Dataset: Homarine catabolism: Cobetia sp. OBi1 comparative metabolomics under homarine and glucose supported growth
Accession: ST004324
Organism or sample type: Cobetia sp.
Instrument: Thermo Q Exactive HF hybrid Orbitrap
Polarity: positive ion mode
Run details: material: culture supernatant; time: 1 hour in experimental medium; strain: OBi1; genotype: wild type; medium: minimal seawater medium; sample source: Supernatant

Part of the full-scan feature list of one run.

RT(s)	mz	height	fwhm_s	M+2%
28	127.123	2.2e4	20	-
28	159.031	2.1e4	6	-
28	120.056	2.1e4	18	-
28	314.148	1.7e4	10	-
29	121.029	2.6e4	16	-
29	157.170	1.9e4	6	-
30	358.130	3.6e4	81	-
30	133.064	3.1e4	35	-
30	112.113	2.1e4	17	-
31	436.343	6.6e4	57	-
31	65.027	3.3e4	91	-
31	384.146	3.3e4	49	-
31	313.177	2.3e4	56	-
31	340.084	2.2e4	16	-
32	464.375	1.2e5	5	-
32	223.977	6.4e4	86	-
32	158.097	5.6e4	12	-
32	392.288	5.0e4	102	-
32	310.045	4.2e4	22	-
32	290.154	3.4e4	26	-
32	295.026	2.2e4	6	-
32	182.191	2.0e4	15	-
32	82.066	2.0e4	15	-
32	343.155	2.0e4	7	-
32	114.128	1.8e4	6	-
33	375.157	4.1e4	91	-
33	166.087	2.2e4	15	-
33	262.144	2.0e4	8	-
34	338.057	9.5e4	83	-
34	328.211	2.2e4	12	-
35	126.078	3.6e4	8	-
35	407.051	3.5e4	41	-
35	97.992	2.1e4	6	-
35	377.144	2.0e4	20	-
35	106.066	2.0e4	32	-
36	169.002	2.8e4	57	-
36	165.103	2.2e4	14	-
37	209.013	6.9e4	117	-
37	217.108	3.0e4	83	-
37	227.484	2.0e4	8	-
